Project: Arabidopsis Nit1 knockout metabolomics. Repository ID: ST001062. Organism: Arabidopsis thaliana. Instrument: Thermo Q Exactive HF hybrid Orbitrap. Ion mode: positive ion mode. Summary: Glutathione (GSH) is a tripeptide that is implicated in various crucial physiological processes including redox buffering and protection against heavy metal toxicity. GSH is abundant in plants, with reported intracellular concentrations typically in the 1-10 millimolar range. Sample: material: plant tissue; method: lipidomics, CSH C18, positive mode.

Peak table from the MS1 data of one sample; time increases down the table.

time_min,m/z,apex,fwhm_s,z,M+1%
7.21,852.672,1.4e6,2,-,-
7.21,853.677,1.2e6,3,-,-
7.21,678.640,5.7e5,3,-,-
7.21,529.405,5.0e5,3,1,24
7.22,160.023,7.6e5,1,-,-
7.23,652.625,8.2e5,2,-,-
7.25,784.549,1.0e6,7,1,27
7.25,593.277,8.7e5,7,-,-
7.25,218.147,4.6e6,5,-,-
7.25,840.965,1.4e6,5,-,-
7.25,870.565,1.4e6,5,-,-
7.25,708.651,1.1e6,5,-,-
7.25,304.211,1.1e6,6,-,-
7.25,904.948,9.4e5,4,-,-
7.25,841.910,8.3e5,4,-,-
7.26,856.549,1.4e6,6,-,-
7.26,812.561,1.2e6,5,1,66
7.28,857.553,1.0e6,5,-,-
7.29,978.754,1.4e6,3,1,68
7.29,879.701,7.1e5,3,-,-
7.29,865.537,6.5e5,3,-,-
7.30,828.691,2.4e6,3,1,47
7.30,850.598,1.7e6,6,1,76
7.30,998.744,7.1e5,3,-,-
7.30,191.071,5.9e5,5,-,-
7.30,995.778,5.1e5,2,-,-
7.30,575.504,6.3e5,3,-,-
7.31,747.681,2.3e6,6,1,61
7.31,882.644,2.2e6,3,1,76
7.31,425.802,2.1e6,7,2,61
7.31,620.577,1.9e6,3,1,37
7.31,704.617,1.6e6,3,-,-
7.31,868.645,1.5e6,3,1,57
7.31,909.529,1.0e6,3,-,-
7.31,214.101,9.5e5,5,-,-
7.31,549.488,5.1e5,2,-,-
7.32,816.724,7.3e5,3,1,60
7.32,840.647,1.2e6,3,1,60
7.32,302.145,9.5e5,8,-,-
7.32,720.630,7.5e5,3,1,53
7.32,233.112,5.2e5,4,-,-
7.33,805.685,6.8e5,4,1,76
7.34,163.133,1.9e6,71,-,-
7.34,214.102,1.2e6,5,-,-
7.36,898.736,1.8e6,5,1,57
7.36,920.718,1.2e6,4,1,53
7.36,413.267,9.7e5,7,-,-
7.36,798.641,6.3e5,7,1,67
7.36,764.636,5.4e5,3,-,-
7.37,787.601,5.2e6,5,1,57
7.37,814.633,4.5e6,4,1,54
7.37,901.548,1.2e6,4,1,70
7.37,721.597,1.2e6,3,1,52
7.37,608.541,9.4e5,5,1,52
7.37,836.616,9.0e5,3,1,57
7.37,209.081,8.8e5,3,-,-
7.37,191.071,7.2e5,4,-,-
7.37,229.122,7.1e5,3,1,13
7.38,595.651,5.9e5,3,1,59
7.38,810.678,1.9e6,4,1,64
7.38,861.650,8.7e5,3,1,21
7.38,436.343,8.6e5,8,1,31
7.39,131.163,1.9e6,41,-,-
7.40,859.644,3.9e6,3,1,59
7.40,765.618,1.6e6,3,1,60
7.40,819.627,9.0e5,3,1,68
7.41,397.383,3.9e6,4,1,28
7.41,208.057,1.5e6,3,-,-
7.41,859.253,1.2e6,3,1,85
7.41,208.307,1.2e6,3,2,38
7.41,208.556,9.8e5,3,-,-
7.41,883.252,9.8e5,3,1,60
7.41,208.063,9.3e5,3,-,-
7.41,833.335,9.2e5,2,1,60
7.41,208.313,7.7e5,3,2,34
7.41,208.563,6.5e5,3,-,-
7.41,797.646,6.5e5,2,-,-
7.41,895.032,6.4e5,3,-,-
7.41,894.029,5.6e5,3,-,-
7.41,423.275,5.1e5,2,-,-
7.42,141.001,4.4e6,37,-,-
7.42,214.102,1.4e6,2,-,-
7.42,1072.769,5.3e5,2,1,93
7.42,593.277,6.5e5,3,-,-
7.43,597.546,1.3e6,4,1,38
7.43,642.605,1.2e6,4,1,50
7.43,149.133,5.8e5,5,-,-
7.44,341.306,1.0e6,4,1,19
7.44,409.384,8.2e5,4,-,-
7.44,395.368,5.4e5,7,-,-
7.44,630.598,4.1e6,4,1,51
7.44,808.550,3.9e6,5,1,56
7.44,217.890,2.8e6,5,2,18
7.44,217.896,1.8e6,5,2,15
7.44,218.140,1.7e6,5,-,-
7.44,313.274,1.3e6,4,-,-
7.44,218.147,1.1e6,5,-,-
7.44,621.535,8.9e5,4,-,-
7.44,162.149,8.9e5,4,-,-
7.44,341.321,8.4e5,3,-,-
7.44,674.610,8.2e5,4,1,53
7.44,162.153,5.4e5,4,-,-
7.44,203.180,5.4e5,2,-,-
7.44,304.208,5.3e5,2,-,-
7.44,463.431,4.9e5,3,-,-
7.45,404.779,6.9e5,5,2,52
7.45,171.149,5.9e5,2,-,-
7.46,620.531,3.5e6,5,-,-
7.46,657.582,6.2e5,2,1,42
7.47,716.641,2.3e6,4,1,51
7.47,747.682,1.5e6,4,1,59
7.47,900.670,8.7e5,3,-,-
7.47,1000.759,6.7e5,3,1,70
7.47,816.724,5.6e5,3,-,-
7.47,217.195,5.1e5,5,-,-
7.47,149.019,4.9e5,5,-,-
7.49,721.597,3.2e6,5,1,49
7.49,789.615,9.9e5,5,1,52
7.49,575.504,6.9e5,5,1,43
7.49,798.713,4.8e5,4,1,65
7.50,870.696,2.2e6,4,1,62
7.50,1026.775,9.3e5,4,1,64
7.50,640.589,7.1e5,5,1,41
7.51,810.678,9.3e5,4,1,62
7.51,1051.728,7.0e5,3,1,51
7.51,763.677,7.0e5,4,1,56
7.51,645.544,5.5e5,6,1,45
7.51,678.583,4.9e5,3,1,31
7.53,647.460,2.8e6,4,1,45
7.53,692.657,1.6e6,4,1,43
7.53,714.638,8.5e5,4,1,51
7.54,214.080,1.4e6,14,-,-
7.54,620.577,4.5e6,3,1,47
7.54,325.221,8.0e5,13,-,-
7.55,680.599,3.8e6,3,1,51
7.55,646.593,1.6e6,4,1,47
7.55,436.343,1.0e6,11,1,34
7.55,802.633,9.1e5,4,1,49
7.55,739.638,7.1e5,3,1,45
7.55,685.554,7.0e5,3,1,50
7.55,654.641,6.5e5,3,1,43
7.55,595.473,5.2e5,4,1,50
7.57,744.594,1.3e6,4,1,51
7.57,856.726,1.0e6,4,1,51
7.59,706.634,1.5e6,3,1,36
7.59,878.707,1.2e6,4,1,65
7.59,747.682,1.2e6,4,1,58
7.59,805.684,9.1e5,4,1,61
7.59,749.549,4.9e5,4,1,76
7.60,684.652,1.9e6,4,1,44
7.60,413.267,1.7e6,9,-,-
7.60,780.631,1.6e6,10,1,61
7.60,785.588,5.6e5,4,1,57
7.61,214.102,1.2e6,15,-,-
7.61,425.802,7.0e5,13,-,-
7.63,847.644,3.3e6,4,1,60
7.63,682.614,5.4e5,5,-,-
7.64,854.664,1.4e6,3,1,56
7.64,214.146,5.0e5,21,-,-
7.65,670.614,8.8e5,3,1,41
7.65,666.605,7.2e5,4,1,51
7.66,842.688,4.7e6,4,1,65
7.66,822.623,2.9e6,4,1,67
7.66,413.802,1.3e6,8,2,60
7.66,826.598,1.1e6,5,1,51
7.66,425.378,1.1e6,4,1,31
7.66,716.641,9.4e5,4,1,50
7.66,383.368,8.6e5,4,1,29
7.66,1046.787,7.5e5,5,1,72
7.66,653.588,6.7e5,3,1,52
7.66,635.577,6.0e5,4,1,56
7.66,808.551,5.2e5,4,-,-
7.67,872.618,7.1e5,6,-,-
7.67,191.071,6.6e5,8,-,-
7.68,854.691,3.1e6,4,1,58
7.68,732.667,2.9e6,4,1,65
7.68,192.163,1.7e6,4,2,17
7.68,192.169,1.1e6,4,-,-
7.68,1000.759,9.1e5,3,1,60
7.68,899.606,6.5e5,4,1,66
7.68,549.489,5.6e5,4,1,47
7.68,772.614,5.1e5,6,-,-
7.68,687.630,5.1e5,2,1,28
7.68,795.677,4.9e5,4,-,-
7.69,151.076,3.4e6,4,1,10
7.69,766.653,1.7e6,4,1,52
7.69,789.594,1.3e6,5,1,58
7.69,859.644,1.2e6,4,1,54
7.69,772.274,1.2e6,4,1,74
7.69,192.414,1.1e6,4,-,-
7.69,750.630,7.6e5,7,-,-
7.69,207.158,7.6e5,3,-,-
7.69,407.368,6.9e5,6,1,39
7.69,192.420,6.9e5,4,-,-
7.69,550.418,5.6e5,3,-,-
7.69,886.736,2.5e6,4,1,57
7.69,908.718,2.2e6,4,1,60
7.69,236.168,2.0e6,69,1,13
7.69,1130.297,5.7e5,3,1,89
7.69,397.384,5.2e5,4,-,-
